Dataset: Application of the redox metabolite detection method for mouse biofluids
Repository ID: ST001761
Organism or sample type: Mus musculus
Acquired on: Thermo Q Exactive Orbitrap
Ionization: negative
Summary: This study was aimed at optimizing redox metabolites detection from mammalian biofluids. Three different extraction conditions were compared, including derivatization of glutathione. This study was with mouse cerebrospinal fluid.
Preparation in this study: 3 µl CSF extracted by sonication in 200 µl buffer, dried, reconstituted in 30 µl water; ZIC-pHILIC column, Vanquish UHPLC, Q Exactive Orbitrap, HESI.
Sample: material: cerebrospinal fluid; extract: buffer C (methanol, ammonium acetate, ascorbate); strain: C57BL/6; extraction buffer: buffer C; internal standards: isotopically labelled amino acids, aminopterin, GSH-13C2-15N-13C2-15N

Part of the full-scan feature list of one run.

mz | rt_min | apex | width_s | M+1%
111.009 | 5.51 | 3.1e5 | 21 | -
130.087 | 5.51 | 2.1e5 | 12 | -
143.108 | 5.56 | 6.9e5 | 20 | -
89.024 | 5.61 | 6.7e6 | 8 | -
137.105 | 5.61 | 5.3e5 | 14 | -
130.087 | 5.64 | 2.5e5 | 12 | 8
135.971 | 5.69 | 8.4e5 | 27 | 3
187.042 | 5.69 | 3.8e5 | 9 | -
89.024 | 5.74 | 6.1e6 | 6 | -
143.108 | 5.76 | 6.7e5 | 14 | -
99.009 | 5.79 | 2.3e5 | 18 | -
111.009 | 5.81 | 6.7e5 | 8 | -
85.030 | 5.81 | 2.9e5 | 47 | -
142.999 | 5.86 | 3.6e5 | 8 | -
85.029 | 5.91 | 3.5e5 | 6 | -
137.105 | 5.96 | 3.6e5 | 17 | -
111.009 | 5.99 | 9.5e5 | 11 | -
85.030 | 5.99 | 4.6e5 | 8 | -
135.971 | 6.06 | 7.2e5 | 20 | -
102.020 | 6.11 | 3.5e5 | 35 | -
83.014 | 6.11 | 2.3e5 | 35 | -
347.026 | 6.13 | 9.9e5 | 25 | 13
111.009 | 6.14 | 1.3e6 | 9 | -
112.988 | 6.14 | 6.6e5 | 17 | 5
145.014 | 6.14 | 5.3e5 | 32 | 6
190.036 | 6.16 | 1.3e6 | 53 | -
254.015 | 6.16 | 1.2e6 | 30 | 7
226.996 | 6.16 | 3.3e5 | 28 | 10
236.005 | 6.16 | 2.3e5 | 37 | 9
369.008 | 6.18 | 1.9e5 | 27 | 14
147.030 | 6.19 | 1.4e6 | 30 | -
142.999 | 6.19 | 1.3e6 | 24 | -
233.030 | 6.19 | 1.1e6 | 33 | 10
99.009 | 6.19 | 7.4e5 | 47 | 5
85.030 | 6.19 | 5.6e5 | 9 | -
163.025 | 6.19 | 2.1e5 | 36 | -
177.041 | 6.27 | 2.9e5 | 54 | -
173.009 | 6.37 | 8.2e6 | 29 | 7
365.037 | 6.37 | 1.2e6 | 24 | 15
128.035 | 6.39 | 1.1e6 | 8 | 4
273.073 | 6.41 | 2.5e5 | 8 | 14
153.067 | 6.42 | 7.1e5 | 9 | 9
151.051 | 6.42 | 3.1e5 | 9 | 7
121.029 | 6.42 | 2.9e5 | 15 | -
109.041 | 6.42 | 2.5e5 | 11 | -
187.073 | 6.42 | 2.2e5 | 9 | -
154.058 | 6.42 | 2.2e5 | 11 | -
203.020 | 6.42 | 2.1e5 | 8 | -
201.088 | 6.42 | 2.0e5 | 18 | 9
145.014 | 6.44 | 3.7e5 | 18 | -
317.019 | 6.49 | 8.9e5 | 8 | 9
124.991 | 6.49 | 1.2e7 | 9 | 2
119.035 | 6.49 | 4.9e5 | 9 | 6
172.025 | 6.52 | 4.4e6 | 11 | 7
101.024 | 6.52 | 9.5e5 | 14 | -
142.015 | 6.52 | 5.0e5 | 11 | 7
143.108 | 6.54 | 7.2e5 | 42 | -
135.971 | 6.54 | 6.1e5 | 20 | -
87.009 | 6.54 | 3.0e5 | 84 | -
89.024 | 6.59 | 8.8e5 | 26 | -
161.009 | 6.59 | 4.0e5 | 12 | 6
115.076 | 6.64 | 3.8e5 | 50 | -
163.061 | 6.67 | 7.7e5 | 21 | -
121.030 | 6.67 | 3.3e5 | 42 | 9
221.067 | 6.69 | 1.2e6 | 13 | 10
130.023 | 6.72 | 5.8e5 | 9 | -
115.004 | 6.74 | 2.6e5 | 8 | -
75.009 | 6.77 | 9.0e5 | 9 | -
129.019 | 6.79 | 1.2e7 | 21 | 5
91.022 | 6.79 | 9.5e5 | 24 | -
85.029 | 6.79 | 7.3e5 | 9 | -
191.020 | 6.82 | 1.6e7 | 18 | 7
383.047 | 6.82 | 3.0e6 | 12 | 13
94.981 | 6.82 | 3.0e6 | 29 | -
391.033 | 6.82 | 2.6e6 | 13 | 14
390.037 | 6.82 | 6.7e5 | 12 | -
405.029 | 6.82 | 5.8e5 | 15 | 12
99.009 | 6.82 | 5.2e5 | 9 | -
115.004 | 6.82 | 4.7e5 | 5 | 7
294.994 | 6.82 | 2.4e5 | 26 | -
213.002 | 6.82 | 2.3e5 | 21 | 8
115.076 | 6.84 | 3.8e5 | 33 | -
89.024 | 6.89 | 5.9e5 | 15 | -
115.004 | 6.89 | 5.6e5 | 9 | -
111.009 | 6.89 | 4.8e5 | 6 | -
215.067 | 6.97 | 2.3e5 | 14 | -
111.009 | 6.99 | 4.8e5 | 5 | -
431.095 | 6.99 | 2.2e5 | 30 | -
135.971 | 7.05 | 5.8e5 | 29 | -
273.073 | 7.07 | 3.1e5 | 17 | 11
135.057 | 7.12 | 2.5e5 | 12 | -
122.086 | 7.12 | 2.4e5 | 20 | -
100.986 | 7.12 | 2.2e5 | 54 | -
91.022 | 7.17 | 9.0e5 | 5 | -
135.971 | 7.17 | 6.9e5 | 11 | -
135.030 | 7.17 | 2.8e5 | 72 | -
254.015 | 7.17 | 2.5e5 | 21 | -
255.062 | 7.20 | 2.2e5 | 16 | 13
130.015 | 7.30 | 5.5e5 | 6 | -
121.030 | 7.30 | 3.2e5 | 11 | -
135.030 | 7.32 | 3.6e5 | 9 | -
297.047 | 7.32 | 1.9e5 | 94 | -
105.019 | 7.35 | 3.2e6 | 11 | -
94.981 | 7.42 | 2.9e6 | 24 | -
206.031 | 7.42 | 2.7e6 | 21 | 7
88.004 | 7.42 | 5.4e5 | 17 | -
219.032 | 7.42 | 3.1e5 | 14 | -
320.043 | 7.42 | 2.0e5 | 9 | 18
91.022 | 7.45 | 1.0e6 | 21 | -
121.030 | 7.45 | 3.2e5 | 29 | -
135.971 | 7.52 | 7.0e5 | 32 | -
89.024 | 7.52 | 5.9e5 | 29 | -
190.094 | 7.52 | 4.3e5 | 17 | -
117.019 | 7.52 | 2.7e5 | 81 | -
406.044 | 7.52 | 2.1e5 | 15 | 17
391.033 | 7.52 | 2.0e5 | 18 | 16
180.067 | 7.55 | 2.0e5 | 17 | 11
135.030 | 7.57 | 8.6e5 | 15 | -
382.063 | 7.57 | 2.3e5 | 14 | 14
272.089 | 7.57 | 2.2e5 | 23 | -
88.004 | 7.60 | 7.2e5 | 9 | 2
403.061 | 7.60 | 6.7e5 | 15 | 16
261.062 | 7.60 | 3.8e5 | 33 | -
130.015 | 7.62 | 4.5e6 | 27 | -
190.036 | 7.62 | 4.4e6 | 29 | 7
151.997 | 7.62 | 2.5e5 | 26 | -
103.004 | 7.65 | 5.9e5 | 5 | -
177.092 | 7.67 | 2.3e5 | 154 | -
272.944 | 7.69 | 5.3e5 | 13 | 6
270.946 | 7.70 | 5.7e5 | 14 | -
103.004 | 7.72 | 4.2e6 | 6 | -
131.018 | 7.72 | 2.2e5 | 23 | -
91.022 | 7.77 | 9.6e5 | 18 | -
89.024 | 7.77 | 6.2e5 | 17 | 4
145.014 | 7.77 | 4.1e5 | 18 | -
376.050 | 7.77 | 4.0e5 | 12 | 18
363.038 | 7.79 | 8.3e5 | 14 | 12
335.043 | 7.80 | 1.0e7 | 17 | 11
334.047 | 7.80 | 2.6e6 | 17 | -
101.024 | 7.80 | 3.6e5 | 51 | -
362.042 | 7.80 | 1.9e5 | 12 | -
142.999 | 7.82 | 5.7e5 | 15 | -
173.009 | 7.85 | 6.3e6 | 29 | 7
154.999 | 7.87 | 3.1e5 | 30 | -
98.967 | 7.90 | 3.2e5 | 8 | -
163.025 | 7.95 | 3.7e7 | 23 | 6
349.039 | 7.95 | 1.3e6 | 18 | 12
327.057 | 7.95 | 1.1e6 | 15 | 12
355.052 | 7.95 | 6.8e5 | 21 | 13
111.009 | 7.95 | 5.0e5 | 59 | 7
104.007 | 7.95 | 3.7e5 | 20 | -
369.014 | 7.95 | 3.1e5 | 15 | 13
337.058 | 7.95 | 2.9e5 | 12 | 13
167.021 | 7.95 | 2.2e5 | 20 | -
129.019 | 7.97 | 1.8e6 | 11 | -
96.970 | 7.97 | 1.2e6 | 11 | -
201.052 | 7.97 | 5.2e5 | 18 | 10
220.983 | 7.97 | 3.2e5 | 17 | -
535.053 | 7.97 | 2.4e5 | 13 | 21
307.048 | 8.05 | 4.9e6 | 12 | 11
306.052 | 8.05 | 1.2e6 | 12 | -
228.993 | 8.05 | 6.7e5 | 27 | -
208.986 | 8.05 | 3.3e5 | 27 | -
165.040 | 8.07 | 2.7e6 | 20 | 5
89.024 | 8.07 | 7.4e5 | 17 | -
321.044 | 8.07 | 3.2e5 | 12 | 13
309.063 | 8.07 | 2.9e5 | 13 | -
135.030 | 8.10 | 3.5e7 | 15 | 5
279.053 | 8.10 | 4.6e6 | 12 | 8
226.996 | 8.10 | 2.1e6 | 24 | 8
96.970 | 8.10 | 1.3e6 | 14 | -
278.057 | 8.10 | 1.1e6 | 12 | -
99.009 | 8.10 | 5.3e5 | 48 | -
98.967 | 8.10 | 4.9e5 | 18 | -
75.009 | 8.10 | 3.1e5 | 21 | -
145.008 | 8.12 | 2.9e5 | 11 | -
135.024 | 8.12 | 2.5e5 | 14 | -
192.989 | 8.12 | 2.1e5 | 15 | -
226.012 | 8.12 | 2.1e5 | 24 | -
115.004 | 8.15 | 1.2e6 | 9 | -
87.009 | 8.15 | 4.9e5 | 18 | -
281.051 | 8.17 | 9.2e5 | 11 | -
180.991 | 8.17 | 4.0e5 | 15 | -
145.020 | 8.17 | 3.2e5 | 15 | 13
145.014 | 8.20 | 4.9e7 | 18 | 6
335.043 | 8.20 | 5.3e6 | 3 | 10
129.019 | 8.20 | 2.7e6 | 32 | 6
334.047 | 8.20 | 1.4e6 | 3 | -
291.036 | 8.20 | 5.2e5 | 13 | 10
161.009 | 8.20 | 3.7e5 | 41 | -
289.037 | 8.20 | 2.5e5 | 11 | 10
214.997 | 8.20 | 2.2e5 | 17 | -
91.022 | 8.25 | 8.9e5 | 6 | -
88.040 | 8.25 | 6.8e5 | 9 | -
144.007 | 8.28 | 3.3e5 | 20 | -
145.020 | 8.28 | 2.5e5 | 14 | -
88.004 | 8.30 | 6.0e5 | 15 | -
190.036 | 8.33 | 4.2e6 | 21 | 7
94.981 | 8.33 | 2.8e6 | 21 | -
115.076 | 8.33 | 3.7e5 | 33 | -
160.025 | 8.35 | 3.6e5 | 20 | -
121.030 | 8.35 | 3.3e5 | 53 | -
403.061 | 8.35 | 2.9e5 | 12 | -
181.072 | 8.38 | 2.9e5 | 18 | -
88.004 | 8.43 | 5.0e5 | 9 | -
103.004 | 8.45 | 4.2e5 | 20 | -
154.015 | 8.45 | 2.5e5 | 26 | -
246.026 | 8.45 | 2.2e5 | 17 | 11
174.041 | 8.50 | 3.9e6 | 26 | 7
89.024 | 8.50 | 6.4e5 | 11 | -
111.009 | 8.50 | 4.7e5 | 15 | -
114.020 | 8.50 | 2.2e5 | 29 | -
94.981 | 8.60 | 2.7e6 | 9 | -
201.052 | 8.60 | 9.5e5 | 17 | 9
111.009 | 8.60 | 5.5e5 | 6 | -
89.024 | 8.63 | 7.9e5 | 8 | -
308.099 | 8.65 | 5.8e5 | 14 | -
99.009 | 8.68 | 4.7e5 | 12 | -
215.033 | 8.68 | 3.9e5 | 18 | -
439.149 | 8.73 | 1.8e6 | 12 | 19
219.071 | 8.73 | 7.2e5 | 15 | 23
195.051 | 8.73 | 3.4e5 | 14 | -
353.090 | 8.73 | 3.4e5 | 10 | 12
179.056 | 8.73 | 3.0e5 | 26 | -
379.069 | 8.73 | 2.2e5 | 14 | -
165.041 | 8.75 | 5.7e6 | 15 | 6
94.981 | 8.75 | 3.0e6 | 15 | -
115.076 | 8.75 | 3.8e5 | 15 | -
383.047 | 8.75 | 2.4e5 | 15 | -
118.051 | 8.75 | 2.2e5 | 17 | -
129.019 | 8.78 | 2.3e6 | 18 | -
89.024 | 8.78 | 9.4e5 | 55 | 4
87.009 | 8.78 | 6.1e5 | 26 | -
71.014 | 8.78 | 3.9e5 | 48 | -
154.062 | 8.78 | 2.7e5 | 15 | -
163.073 | 8.80 | 3.4e5 | 15 | -
341.073 | 8.80 | 2.4e5 | 6 | 17
363.074 | 8.80 | 2.1e5 | 12 | -
349.059 | 8.85 | 4.0e5 | 9 | 13
121.029 | 8.85 | 3.4e5 | 25 | -
119.035 | 8.88 | 5.8e5 | 16 | -
368.056 | 8.88 | 4.2e5 | 10 | -
117.019 | 8.88 | 3.8e5 | 106 | -
343.042 | 8.88 | 3.5e5 | 21 | 21
192.023 | 8.88 | 3.3e5 | 18 | -
102.020 | 8.88 | 1.9e5 | 24 | -
365.037 | 8.90 | 2.7e5 | 12 | 15
87.009 | 8.93 | 3.1e6 | 7 | -
375.038 | 8.93 | 1.3e6 | 8 | 13
393.048 | 8.93 | 4.0e5 | 9 | 13
372.031 | 8.93 | 3.8e5 | 9 | -
189.004 | 8.93 | 3.8e5 | 13 | -
175.015 | 8.98 | 4.7e6 | 16 | -
112.988 | 8.98 | 3.9e5 | 25 | -
110.025 | 8.98 | 2.8e5 | 163 | -
87.045 | 8.98 | 2.7e5 | 53 | -
175.012 | 9.00 | 1.1e6 | 12 | -
175.007 | 9.00 | 6.0e5 | 9 | -
197.007 | 9.00 | 6.0e5 | 40 | -
360.046 | 9.03 | 1.9e6 | 27 | -
71.014 | 9.03 | 1.1e6 | 10 | -
565.037 | 9.03 | 4.6e5 | 18 | -
501.216 | 9.03 | 2.9e5 | 6 | -
256.236 | 9.03 | 2.6e5 | 4 | -
175.017 | 9.05 | 1.0e7 | 12 | -
87.009 | 9.05 | 6.9e6 | 6 | -
175.037 | 9.05 | 1.9e6 | 9 | -
175.086 | 9.05 | 1.6e6 | 15 | -
86.001 | 9.05 | 3.9e5 | 9 | -
515.231 | 9.05 | 2.3e5 | 4 | 7
279.233 | 9.05 | 2.2e5 | 4 | -
350.050 | 9.05 | 2.2e5 | 9 | -
112.988 | 9.08 | 5.0e5 | 19 | -
253.217 | 9.08 | 3.1e5 | 4 | -
437.020 | 9.08 | 2.7e5 | 7 | -
175.025 | 9.13 | 1.8e9 | 22 | 7
115.004 | 9.13 | 5.4e7 | 22 | 4
351.057 | 9.13 | 3.4e7 | 18 | 12
174.017 | 9.13 | 4.7e6 | 28 | -
358.047 | 9.13 | 3.6e6 | 29 | -
113.024 | 9.13 | 3.5e6 | 22 | -
71.014 | 9.13 | 1.7e6 | 6 | -
374.042 | 9.13 | 1.0e6 | 33 | -
99.009 | 9.13 | 1.0e6 | 30 | -
135.030 | 9.13 | 9.8e5 | 46 | -
85.029 | 9.13 | 9.3e5 | 30 | -
375.003 | 9.13 | 6.8e5 | 19 | -
393.013 | 9.13 | 6.0e5 | 7 | -
83.014 | 9.13 | 4.7e5 | 28 | -
389.014 | 9.13 | 3.6e5 | 24 | 7
72.993 | 9.13 | 2.9e5 | 6 | -
88.012 | 9.13 | 2.9e5 | 21 | -
535.073 | 9.13 | 1.9e5 | 4 | -
124.007 | 9.15 | 1.3e6 | 21 | -
131.035 | 9.15 | 5.8e5 | 16 | -
73.029 | 9.15 | 4.2e5 | 24 | -
311.169 | 9.15 | 2.5e5 | 4 | -
175.017 | 9.17 | 9.8e6 | 9 | -
157.014 | 9.17 | 4.2e5 | 18 | -
256.236 | 9.17 | 2.4e5 | 4 | -
571.054 | 9.20 | 7.4e5 | 28 | -
300.040 | 9.20 | 6.3e5 | 16 | -
549.058 | 9.20 | 3.9e5 | 9 | -
220.179 | 9.20 | 2.9e5 | 6 | -
373.039 | 9.22 | 6.1e6 | 29 | -
127.004 | 9.22 | 2.0e6 | 22 | -
175.040 | 9.22 | 1.8e6 | 7 | -
175.089 | 9.22 | 1.5e6 | 10 | -
175.007 | 9.22 | 1.0e6 | 7 | -
361.048 | 9.22 | 4.3e5 | 29 | -
174.976 | 9.22 | 3.8e5 | 6 | -
234.992 | 9.22 | 2.9e5 | 12 | -
487.201 | 9.22 | 2.0e5 | 6 | -
359.043 | 9.25 | 1.4e7 | 30 | -
129.019 | 9.25 | 3.0e6 | 22 | -
174.964 | 9.25 | 1.3e6 | 7 | -
175.002 | 9.25 | 9.5e5 | 16 | -
253.002 | 9.25 | 8.2e5 | 16 | -
175.075 | 9.25 | 3.1e5 | 6 | -
322.022 | 9.25 | 2.9e5 | 19 | -
175.034 | 9.30 | 5.5e6 | 22 | -
145.062 | 9.30 | 4.0e6 | 13 | -
111.009 | 9.30 | 1.1e6 | 48 | -
128.035 | 9.30 | 5.5e5 | 24 | -
127.051 | 9.30 | 4.3e5 | 13 | -
256.236 | 9.30 | 2.0e5 | 8 | -
91.022 | 9.32 | 1.1e6 | 79 | -
385.063 | 9.32 | 7.9e5 | 21 | 17
253.217 | 9.32 | 2.5e5 | 5 | -
129.019 | 9.35 | 3.1e6 | 6 | -
393.049 | 9.35 | 4.2e5 | 13 | -
175.041 | 9.35 | 2.9e5 | 7 | -
130.015 | 9.35 | 2.8e5 | 16 | -
367.052 | 9.37 | 3.4e6 | 21 | -
175.017 | 9.37 | 2.2e6 | 6 | -
209.030 | 9.37 | 9.1e5 | 46 | -
261.073 | 9.37 | 4.5e5 | 12 | 10
201.021 | 9.37 | 2.5e5 | 12 | -
375.038 | 9.39 | 9.2e5 | 15 | 17
121.029 | 9.40 | 3.5e5 | 18 | -
368.056 | 9.42 | 4.7e5 | 19 | -
389.034 | 9.45 | 2.4e5 | 17 | 20
337.089 | 9.45 | 2.2e5 | 13 | -
143.108 | 9.47 | 7.7e5 | 200 | -
119.035 | 9.47 | 2.4e5 | 68 | -
99.009 | 9.50 | 3.9e5 | 6 | -
135.971 | 9.52 | 4.6e5 | 88 | -
175.036 | 9.52 | 1.9e5 | 12 | -
306.077 | 9.55 | 1.6e6 | 14 | 12
127.004 | 9.55 | 3.3e5 | 8 | -
115.076 | 9.57 | 4.2e5 | 46 | -
174.041 | 9.67 | 1.2e6 | 14 | -
152.060 | 9.70 | 3.3e5 | 14 | -
89.024 | 9.72 | 5.8e5 | 15 | -
135.030 | 9.75 | 6.7e5 | 20 | -
127.004 | 9.75 | 3.9e5 | 8 | 6
261.073 | 9.80 | 6.1e5 | 15 | 9
94.981 | 9.85 | 2.8e6 | 6 | -
99.009 | 9.85 | 4.2e5 | 8 | -
117.019 | 9.87 | 3.5e5 | 18 | -
121.029 | 9.87 | 3.4e5 | 26 | -
137.041 | 9.87 | 2.7e5 | 14 | -
87.009 | 9.90 | 1.4e6 | 11 | -
145.014 | 9.92 | 5.9e5 | 17 | -
76.970 | 9.95 | 2.9e5 | 101 | -
87.009 | 9.97 | 2.1e6 | 5 | -
197.987 | 9.97 | 3.2e5 | 214 | -
94.981 | 10.00 | 2.9e6 | 121 | -
127.004 | 10.00 | 3.9e5 | 21 | -
110.025 | 10.00 | 3.2e5 | 115 | -
85.029 | 10.04 | 6.3e5 | 10 | -
145.014 | 10.07 | 6.8e5 | 7 | -
135.030 | 10.11 | 9.4e5 | 12 | -
117.019 | 10.11 | 5.2e5 | 22 | -
405.029 | 10.11 | 4.3e5 | 25 | -
343.029 | 10.11 | 3.6e5 | 26 | -
281.028 | 10.11 | 2.4e5 | 25 | 14
361.039 | 10.11 | 2.3e5 | 25 | -
383.047 | 10.13 | 1.3e6 | 20 | 13
408.047 | 10.13 | 6.2e5 | 15 | -
390.037 | 10.13 | 3.8e5 | 19 | -
375.038 | 10.13 | 2.5e5 | 21 | -
191.020 | 10.14 | 1.5e7 | 25 | 7
147.030 | 10.14 | 1.3e7 | 25 | 6
129.019 | 10.14 | 9.8e6 | 27 | 6
87.009 | 10.14 | 4.1e6 | 17 | 3
209.030 | 10.14 | 3.7e6 | 23 | 8
409.043 | 10.14 | 2.4e6 | 17 | 14
391.033 | 10.14 | 1.7e6 | 17 | 12
165.041 | 10.14 | 1.5e6 | 29 | 6
401.058 | 10.14 | 1.5e6 | 20 | 14
99.009 | 10.14 | 1.4e6 | 25 | 4
101.024 | 10.14 | 1.3e6 | 34 | -
145.014 | 10.14 | 9.8e5 | 9 | 6
427.054 | 10.14 | 8.2e5 | 15 | 14
419.068 | 10.14 | 8.1e5 | 17 | 13
164.057 | 10.14 | 6.8e5 | 25 | -
89.024 | 10.14 | 6.4e5 | 35 | -
426.058 | 10.14 | 2.4e5 | 14 | -
423.040 | 10.16 | 5.3e5 | 25 | -
